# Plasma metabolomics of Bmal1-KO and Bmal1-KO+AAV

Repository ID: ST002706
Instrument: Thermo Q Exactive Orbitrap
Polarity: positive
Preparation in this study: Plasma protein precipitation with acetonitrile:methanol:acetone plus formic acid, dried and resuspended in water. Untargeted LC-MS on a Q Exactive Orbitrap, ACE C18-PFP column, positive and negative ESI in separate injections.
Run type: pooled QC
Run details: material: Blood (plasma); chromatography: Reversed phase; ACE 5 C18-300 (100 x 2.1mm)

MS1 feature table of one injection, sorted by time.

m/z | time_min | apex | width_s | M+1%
182.108 | 0.71 | 1.7e5 | 1 | -
253.047 | 0.71 | 1.6e5 | 2 | -
235.090 | 0.71 | 1.4e5 | 2 | -
198.082 | 0.71 | 1.1e5 | 2 | -
169.948 | 0.71 | 8.7e4 | 2 | -
234.122 | 0.71 | 8.3e4 | 2 | -
259.055 | 0.71 | 8.3e4 | 1 | -
302.109 | 0.71 | 7.7e4 | 2 | -
251.064 | 0.71 | 6.9e4 | 2 | -
155.125 | 0.71 | 6.6e4 | 6 | -
286.135 | 0.71 | 6.4e4 | 1 | -
311.068 | 0.71 | 5.7e4 | 1 | -
275.029 | 0.71 | 5.5e4 | 1 | -
257.072 | 0.71 | 5.5e4 | 1 | -
309.086 | 0.71 | 5.4e4 | 1 | -
293.112 | 0.71 | 5.3e4 | 1 | -
187.958 | 0.71 | 4.3e4 | 4 | -
327.042 | 0.71 | 4.2e4 | 1 | -
164.013 | 0.71 | 3.6e4 | 3 | -
239.148 | 0.72 | 1.1e5 | 2 | -
263.012 | 0.72 | 9.6e4 | 2 | -
291.162 | 0.72 | 8.8e4 | 2 | -
208.056 | 0.72 | 7.3e4 | 1 | -
269.021 | 0.72 | 7.2e4 | 2 | -
192.082 | 0.72 | 7.0e4 | 1 | -
157.073 | 0.72 | 5.9e4 | 2 | -
224.030 | 0.72 | 4.1e4 | 1 | -
238.147 | 0.72 | 3.6e4 | 1 | -
246.038 | 0.72 | 3.6e4 | 1 | -
343.175 | 0.72 | 3.1e4 | 1 | -
245.056 | 0.72 | 1.0e5 | 3 | -
118.066 | 0.72 | 8.8e4 | 2 | -
255.122 | 0.72 | 8.4e4 | 2 | -
186.134 | 0.72 | 6.2e4 | 2 | -
167.977 | 0.72 | 6.0e4 | 3 | -
238.067 | 0.72 | 4.0e4 | 1 | -
359.149 | 0.72 | 3.5e4 | 1 | -
104.030 | 0.72 | 3.4e4 | 1 | -
126.103 | 0.72 | 2.8e4 | 6 | -
293.037 | 0.72 | 2.3e4 | 1 | -
150.014 | 0.72 | 9.0e4 | 3 | -
307.135 | 0.72 | 8.8e4 | 1 | -
219.083 | 0.72 | 7.5e4 | 2 | -
180.126 | 0.72 | 3.8e4 | 1 | -
228.081 | 0.72 | 3.8e4 | 1 | -
202.108 | 0.72 | 3.1e4 | 2 | -
141.063 | 0.72 | 2.9e4 | 2 | -
193.989 | 0.72 | 2.9e4 | 2 | -
310.994 | 0.72 | 2.6e4 | 1 | -
128.089 | 0.72 | 2.1e4 | 1 | -
148.018 | 0.73 | 2.1e5 | 3 | -
171.992 | 0.73 | 1.9e5 | 3 | -
156.966 | 0.73 | 1.6e5 | 2 | -
112.058 | 0.73 | 1.3e5 | 2 | -
122.019 | 0.73 | 1.2e5 | 3 | -
176.013 | 0.73 | 1.1e5 | 3 | -
151.983 | 0.73 | 8.1e4 | 2 | -
163.965 | 0.73 | 7.5e4 | 3 | -
204.967 | 0.73 | 6.1e4 | 2 | -
320.187 | 0.73 | 5.0e4 | 1 | -
213.074 | 0.73 | 4.8e4 | 1 | -
163.116 | 0.73 | 4.7e4 | 1 | -
140.981 | 0.73 | 3.9e4 | 3 | -
304.213 | 0.73 | 3.8e4 | 1 | -
323.109 | 0.73 | 3.7e4 | 1 | -
195.025 | 0.73 | 2.8e4 | 1 | -
96.961 | 0.73 | 2.3e4 | 2 | -
321.990 | 0.73 | 2.3e4 | 1 | -
153.998 | 0.73 | 2.2e4 | 1 | -
215.200 | 0.73 | 2.2e4 | 11 | -
76.040 | 0.73 | 2.3e5 | 2 | -
162.967 | 0.73 | 1.3e5 | 3 | -
116.966 | 0.73 | 9.7e4 | 3 | -
145.954 | 0.73 | 8.6e4 | 2 | -
152.997 | 0.73 | 7.9e4 | 3 | -
199.987 | 0.73 | 6.4e4 | 3 | -
74.024 | 0.73 | 5.5e4 | 1 | -
154.966 | 0.73 | 4.9e4 | 2 | -
298.205 | 0.73 | 3.8e4 | 1 | -
372.882 | 0.73 | 2.7e4 | 2 | -
176.115 | 0.73 | 1.9e5 | 2 | -
194.943 | 0.73 | 7.1e4 | 2 | -
146.961 | 0.73 | 6.9e4 | 3 | -
82.537 | 0.73 | 4.9e4 | 2 | -
137.987 | 0.73 | 4.5e4 | 3 | -
212.964 | 0.73 | 4.2e4 | 1 | -
99.003 | 0.73 | 4.0e4 | 2 | -
130.097 | 0.73 | 3.7e4 | 1 | -
222.156 | 0.73 | 3.6e4 | 40 | -
118.943 | 0.73 | 2.5e4 | 2 | -
126.998 | 0.73 | 2.5e4 | 2 | -
86.993 | 0.73 | 2.4e4 | 1 | -
145.035 | 0.73 | 2.2e4 | 2 | -
213.922 | 0.74 | 1.8e5 | 1 | -
135.945 | 0.74 | 1.7e5 | 3 | -
110.009 | 0.74 | 1.7e5 | 2 | 11
144.956 | 0.74 | 1.6e5 | 2 | -
254.948 | 0.74 | 1.4e5 | 1 | -
208.943 | 0.74 | 1.3e5 | 1 | -
134.987 | 0.74 | 1.3e5 | 3 | -
186.980 | 0.74 | 1.2e5 | 2 | -
185.983 | 0.74 | 1.1e5 | 2 | -
102.013 | 0.74 | 1.0e5 | 3 | -
163.940 | 0.74 | 9.2e4 | 2 | -
176.980 | 0.74 | 9.1e4 | 2 | -
139.963 | 0.74 | 8.9e4 | 2 | -
231.933 | 0.74 | 8.9e4 | 2 | -
114.971 | 0.74 | 8.6e4 | 3 | -
118.984 | 0.74 | 7.9e4 | 2 | -
107.951 | 0.74 | 7.8e4 | 2 | -
117.935 | 0.74 | 7.6e4 | 2 | -
203.938 | 0.74 | 6.5e4 | 1 | -
156.974 | 0.74 | 6.4e4 | 2 | -
223.988 | 0.74 | 6.1e4 | 3 | -
153.956 | 0.74 | 6.0e4 | 4 | -
128.971 | 0.74 | 5.8e4 | 2 | -
78.997 | 0.74 | 5.7e4 | 3 | -
252.962 | 0.74 | 5.7e4 | 1 | -
217.959 | 0.74 | 5.6e4 | 2 | -
70.013 | 0.74 | 5.3e4 | 2 | -
70.065 | 0.74 | 5.0e4 | 2 | -
138.986 | 0.74 | 4.9e4 | 3 | -
140.961 | 0.74 | 4.9e4 | 2 | -
132.003 | 0.74 | 4.6e4 | 2 | -
105.003 | 0.74 | 3.9e4 | 2 | -
112.956 | 0.74 | 3.9e4 | 2 | -
126.955 | 0.74 | 3.6e4 | 2 | -
150.040 | 0.74 | 3.4e4 | 2 | -
185.927 | 0.74 | 3.4e4 | 1 | -
179.990 | 0.74 | 3.3e4 | 2 | -
199.996 | 0.74 | 3.2e4 | 1 | -
113.023 | 0.74 | 2.9e4 | 1 | -
146.029 | 0.74 | 2.6e4 | 2 | -
180.076 | 0.74 | 1.9e5 | 1 | -
106.992 | 0.74 | 1.9e5 | 3 | -
198.000 | 0.74 | 1.5e5 | 2 | -
200.972 | 0.74 | 9.8e4 | 3 | -
74.024 | 0.74 | 7.8e4 | 1 | -
127.080 | 0.74 | 7.7e4 | 1 | -
294.905 | 0.74 | 7.0e4 | 2 | -
172.977 | 0.74 | 6.6e4 | 3 | -
207.984 | 0.74 | 6.3e4 | 2 | -
182.092 | 0.74 | 5.9e4 | 2 | -
121.012 | 0.74 | 5.7e4 | 1 | -
130.016 | 0.74 | 4.6e4 | 2 | -
245.967 | 0.74 | 4.0e4 | 1 | -
115.004 | 0.74 | 3.9e4 | 1 | -
257.967 | 0.74 | 3.6e4 | 1 | -
75.027 | 0.74 | 3.2e4 | 40 | -
195.985 | 0.74 | 2.6e4 | 1 | -
181.950 | 0.74 | 2.6e4 | 2 | -
82.053 | 0.74 | 2.5e4 | 3 | -
140.951 | 0.74 | 2.4e4 | 2 | -
126.989 | 0.74 | 2.2e4 | 1 | -
105.548 | 0.75 | 5.7e4 | 2 | -
108.011 | 0.75 | 5.0e4 | 2 | -
225.995 | 0.75 | 3.4e4 | 2 | -
492.815 | 0.75 | 3.0e4 | 2 | -
199.205 | 0.75 | 2.6e4 | 14 | -
127.021 | 0.75 | 2.4e4 | 2 | -
190.002 | 0.75 | 2.1e4 | 3 | -
233.121 | 0.75 | 1.8e5 | 2 | -
131.930 | 0.75 | 1.7e5 | 5 | -
154.012 | 0.75 | 6.8e4 | 2 | -
98.984 | 0.75 | 5.9e4 | 20 | -
210.087 | 0.75 | 5.8e4 | 2 | -
171.149 | 0.75 | 5.1e4 | 80 | -
175.954 | 0.75 | 4.9e4 | 5 | -
244.920 | 0.75 | 3.8e4 | 1 | -
520.138 | 0.75 | 2.8e4 | 79 | -
185.189 | 0.75 | 2.7e4 | 15 | -
391.103 | 0.75 | 2.6e4 | 1 | -
351.977 | 0.75 | 2.6e4 | 1 | -
100.039 | 0.75 | 2.4e4 | 13 | -
222.112 | 0.75 | 2.1e4 | 9 | -
156.026 | 0.75 | 2.2e5 | 2 | -
249.095 | 0.75 | 2.1e5 | 2 | 11
171.089 | 0.75 | 1.3e5 | 3 | -
222.052 | 0.75 | 1.0e5 | 2 | -
137.060 | 0.75 | 6.8e4 | 79 | -
213.047 | 0.75 | 6.8e4 | 2 | -
102.092 | 0.75 | 6.1e4 | 14 | -
322.034 | 0.75 | 5.1e4 | 1 | -
162.035 | 0.75 | 5.0e4 | 2 | -
143.143 | 0.75 | 4.9e4 | 17 | -
117.055 | 0.75 | 4.8e4 | 83 | -
318.987 | 0.75 | 4.8e4 | 1 | -
224.127 | 0.75 | 4.2e4 | 5 | -
100.076 | 0.75 | 3.9e4 | 20 | -
96.068 | 0.75 | 3.7e4 | 4 | -
96.063 | 0.75 | 3.5e4 | 2 | -
178.008 | 0.75 | 3.2e4 | 1 | -
81.045 | 0.75 | 3.1e4 | 3 | -
128.107 | 0.75 | 2.9e4 | 14 | -
85.085 | 0.75 | 2.9e4 | 2 | -
150.929 | 0.75 | 2.7e4 | 3 | -
80.948 | 0.75 | 2.7e4 | 4 | -
125.132 | 0.75 | 2.2e4 | 13 | -
164.115 | 0.75 | 2.1e4 | 6 | -
311.065 | 0.75 | 2.1e4 | 1 | -
118.045 | 0.75 | 2.1e4 | 2 | -
181.158 | 0.75 | 2.1e4 | 8 | -
192.074 | 0.76 | 2.1e5 | 2 | -
342.006 | 0.76 | 1.5e5 | 2 | -
149.940 | 0.76 | 1.4e5 | 5 | -
350.029 | 0.76 | 1.3e5 | 2 | -
171.137 | 0.76 | 9.6e4 | 15 | -
177.054 | 0.76 | 8.5e4 | 4 | -
189.959 | 0.76 | 7.3e4 | 3 | -
334.961 | 0.76 | 6.5e4 | 2 | -
443.098 | 0.76 | 5.4e4 | 1 | -
168.940 | 0.76 | 5.3e4 | 4 | -
169.085 | 0.76 | 4.0e4 | 79 | -
89.071 | 0.76 | 2.1e4 | 2 | -
166.943 | 0.76 | 1.3e5 | 4 | -
324.050 | 0.76 | 5.7e4 | 1 | -
386.076 | 0.76 | 5.2e4 | 2 | -
368.981 | 0.76 | 4.6e4 | 3 | -
266.969 | 0.76 | 3.6e4 | 2 | -
292.023 | 0.76 | 3.0e4 | 1 | -
115.095 | 0.76 | 2.8e4 | 7 | -
183.174 | 0.76 | 2.3e4 | 13 | -
306.039 | 0.77 | 9.8e4 | 2 | -
265.001 | 0.77 | 9.0e4 | 3 | -
173.002 | 0.77 | 8.2e4 | 3 | -
478.981 | 0.77 | 7.3e4 | 3 | -
252.968 | 0.77 | 6.0e4 | 2 | -
176.927 | 0.77 | 4.7e4 | 4 | -
237.007 | 0.77 | 2.8e4 | 3 | -
238.974 | 0.77 | 2.7e4 | 2 | -
112.037 | 0.77 | 2.7e4 | 1 | -
224.974 | 0.77 | 2.6e4 | 2 | -
269.005 | 0.77 | 9.7e4 | 3 | -
336.049 | 0.77 | 8.0e4 | 2 | -
287.016 | 0.77 | 5.3e4 | 2 | -
436.341 | 0.77 | 3.8e4 | 2 | -
515.002 | 0.77 | 3.1e4 | 2 | -
253.013 | 0.77 | 2.9e4 | 3 | -
274.950 | 0.77 | 2.2e4 | 2 | -
244.986 | 0.77 | 2.2e5 | 3 | 8
284.979 | 0.77 | 1.7e5 | 2 | -
163.018 | 0.77 | 1.6e5 | 3 | -
256.984 | 0.77 | 1.4e5 | 2 | -
207.007 | 0.77 | 1.3e5 | 3 | -
142.047 | 0.77 | 1.1e5 | 3 | -
126.074 | 0.77 | 9.4e4 | 3 | -
149.096 | 0.77 | 4.6e4 | 16 | -
348.049 | 0.77 | 4.1e4 | 2 | -
141.054 | 0.77 | 2.7e4 | 14 | -
290.987 | 0.77 | 2.2e4 | 3 | -
154.047 | 0.78 | 1.2e5 | 3 | -
74.061 | 0.78 | 8.4e4 | 4 | -
198.981 | 0.78 | 6.0e4 | 3 | -
138.073 | 0.78 | 5.2e4 | 2 | -
119.082 | 0.78 | 4.2e4 | 6 | -
364.959 | 0.78 | 3.3e4 | 3 | -
122.060 | 0.78 | 2.9e4 | 12 | -
184.073 | 0.78 | 2.6e4 | 3 | -
409.018 | 0.78 | 2.4e4 | 3 | -
450.987 | 0.78 | 2.4e4 | 2 | -
218.110 | 0.78 | 2.3e4 | 16 | -
304.023 | 0.78 | 2.2e4 | 3 | -
236.005 | 0.78 | 1.2e5 | 3 | -
143.070 | 0.78 | 3.8e4 | 12 | -
281.922 | 0.78 | 3.6e4 | 2 | -
183.137 | 0.78 | 2.6e4 | 14 | -
211.169 | 0.78 | 2.6e4 | 13 | -
157.013 | 0.78 | 2.5e4 | 6 | -
209.153 | 0.79 | 3.3e4 | 15 | -
225.148 | 0.79 | 2.7e4 | 15 | -
195.174 | 0.79 | 2.6e4 | 14 | -
205.194 | 0.79 | 2.2e4 | 9 | -
226.097 | 0.79 | 2.1e4 | 6 | -
176.072 | 0.79 | 5.6e4 | 1 | -
161.096 | 0.79 | 5.0e4 | 13 | -
114.055 | 0.79 | 4.6e4 | 4 | -
279.009 | 0.79 | 4.3e4 | 2 | -
131.106 | 0.79 | 4.3e4 | 79 | -
297.019 | 0.79 | 3.7e4 | 2 | -
223.169 | 0.79 | 3.6e4 | 17 | -
346.949 | 0.79 | 3.3e4 | 3 | -
167.055 | 0.79 | 3.2e4 | 11 | -
184.063 | 0.79 | 3.1e4 | 2 | -
140.115 | 0.79 | 2.7e4 | 8 | -
313.142 | 0.79 | 2.6e4 | 10 | -
151.058 | 0.79 | 2.3e4 | 2 | -
165.054 | 0.79 | 2.1e4 | 5 | -
199.042 | 0.80 | 8.2e4 | 3 | -
229.060 | 0.80 | 8.0e4 | 2 | 26
220.055 | 0.80 | 8.0e4 | 2 | -
163.075 | 0.80 | 5.7e4 | 13 | -
135.117 | 0.80 | 4.7e4 | 14 | -
329.004 | 0.80 | 4.5e4 | 49 | -
95.086 | 0.80 | 4.4e4 | 80 | -
176.952 | 0.80 | 4.0e4 | 5 | -
151.937 | 0.80 | 3.1e4 | 5 | -
193.158 | 0.80 | 2.5e4 | 14 | -
205.085 | 0.80 | 2.4e4 | 11 | -
457.113 | 0.80 | 2.3e4 | 1 | -
159.101 | 0.80 | 2.3e4 | 6 | -
211.096 | 0.80 | 2.2e4 | 13 | -
247.137 | 0.80 | 9.7e4 | 2 | -
85.029 | 0.80 | 7.9e4 | 78 | -
291.950 | 0.80 | 6.6e4 | 3 | -
127.039 | 0.80 | 4.7e4 | 8 | -
119.045 | 0.80 | 4.4e4 | 2 | -
115.039 | 0.80 | 4.4e4 | 7 | -
214.089 | 0.80 | 3.6e4 | 80 | -
131.070 | 0.80 | 3.4e4 | 78 | -
364.044 | 0.80 | 2.7e4 | 2 | -
318.999 | 0.80 | 2.4e4 | 3 | -
217.158 | 0.80 | 2.3e4 | 13 | -
105.070 | 0.80 | 2.3e4 | 8 | -
154.130 | 0.80 | 2.2e4 | 12 | -
219.966 | 0.80 | 2.2e4 | 3 | -
172.956 | 0.80 | 1.8e5 | 5 | -
154.068 | 0.80 | 1.1e5 | 2 | -
234.108 | 0.80 | 9.7e4 | 2 | -
84.045 | 0.80 | 7.8e4 | 3 | -
112.555 | 0.80 | 7.0e4 | 3 | -
98.512 | 0.80 | 4.1e4 | 3 | -
164.030 | 0.80 | 3.5e4 | 3 | -
73.029 | 0.80 | 3.2e4 | 8 | -
158.052 | 0.80 | 2.4e4 | 2 | -
168.113 | 0.81 | 1.8e5 | 2 | -
170.042 | 0.81 | 1.4e5 | 2 | -
263.110 | 0.81 | 1.1e5 | 3 | 13
194.092 | 0.81 | 8.9e4 | 2 | -
224.102 | 0.81 | 8.1e4 | 2 | -
187.078 | 0.81 | 7.2e4 | 2 | -
203.052 | 0.81 | 7.2e4 | 3 | -
167.143 | 0.81 | 2.7e4 | 14 | -
93.070 | 0.81 | 2.3e4 | 13 | -
109.076 | 0.81 | 4.8e4 | 3 | -
327.007 | 0.81 | 4.8e4 | 14 | -
128.971 | 0.81 | 4.2e4 | 72 | -
99.512 | 0.81 | 3.7e4 | 2 | -
153.065 | 0.81 | 3.5e4 | 3 | -
181.122 | 0.81 | 3.2e4 | 78 | -
125.023 | 0.81 | 2.4e4 | 12 | -
127.080 | 0.82 | 1.6e5 | 9 | -
120.102 | 0.82 | 1.4e5 | 3 | -
150.112 | 0.82 | 5.3e4 | 2 | -
237.184 | 0.82 | 4.9e4 | 81 | -
181.950 | 0.82 | 3.5e4 | 9 | -
112.956 | 0.82 | 2.6e4 | 4 | -
192.024 | 0.82 | 2.1e4 | 1 | -
141.109 | 0.82 | 9.2e4 | 4 | -
223.187 | 0.82 | 5.1e4 | 3 | -
70.065 | 0.82 | 3.8e4 | 2 | -
137.986 | 0.82 | 3.4e4 | 11 | -
125.078 | 0.82 | 2.1e4 | 4 | -
182.111 | 0.82 | 1.5e5 | 2 | -
125.115 | 0.82 | 1.1e5 | 3 | -
162.998 | 0.82 | 8.8e4 | 10 | -
113.071 | 0.82 | 7.8e4 | 2 | -
177.099 | 0.82 | 5.9e4 | 2 | -
133.097 | 0.82 | 5.9e4 | 3 | -
166.053 | 0.82 | 3.6e4 | 2 | -
96.961 | 0.82 | 2.5e4 | 10 | -
167.012 | 0.82 | 2.5e4 | 12 | -
169.158 | 0.82 | 2.4e4 | 17 | -
113.078 | 0.83 | 7.6e4 | 3 | -
155.125 | 0.83 | 2.5e4 | 2 | -
158.092 | 0.83 | 2.1e4 | 2 | -
220.066 | 0.83 | 2.1e4 | 2 | -
167.074 | 0.83 | 5.3e4 | 2 | -
141.978 | 0.83 | 3.0e4 | 8 | -
114.073 | 0.83 | 2.9e4 | 12 | -
262.164 | 0.83 | 2.9e4 | 14 | -
140.981 | 0.83 | 2.6e4 | 8 | -
204.093 | 0.83 | 2.2e4 | 2 | -
122.019 | 0.84 | 9.7e4 | 57 | -
99.063 | 0.84 | 6.7e4 | 2 | -
114.971 | 0.84 | 6.3e4 | 74 | -
164.128 | 0.84 | 3.3e4 | 2 | -
118.984 | 0.84 | 2.7e4 | 5 | -
108.053 | 0.84 | 2.6e4 | 13 | -
115.036 | 0.84 | 2.4e4 | 2 | -
191.104 | 0.84 | 2.2e4 | 10 | -
171.992 | 0.84 | 1.8e5 | 74 | -
127.989 | 0.84 | 5.2e4 | 8 | -
138.986 | 0.84 | 3.5e4 | 11 | -
99.003 | 0.84 | 3.4e4 | 74 | -
132.003 | 0.84 | 3.1e4 | 13 | -
160.972 | 0.84 | 2.4e4 | 10 | -
223.132 | 0.84 | 2.2e4 | 13 | -
88.076 | 0.85 | 6.4e4 | 16 | -
75.045 | 0.85 | 3.7e4 | 42 | -
90.092 | 0.85 | 3.4e4 | 2 | -
102.034 | 0.85 | 2.6e4 | 3 | -
124.094 | 0.86 | 8.9e4 | 6 | -
126.052 | 0.86 | 5.9e4 | 2 | -
110.079 | 0.86 | 4.8e4 | 3 | -
178.990 | 0.86 | 2.6e4 | 10 | -
167.977 | 0.86 | 3.6e4 | 11 | -
71.050 | 0.86 | 3.2e4 | 16 | -
115.087 | 0.88 | 6.2e4 | 2 | -
100.033 | 0.88 | 3.4e4 | 8 | -
83.050 | 0.89 | 3.0e4 | 14 | -
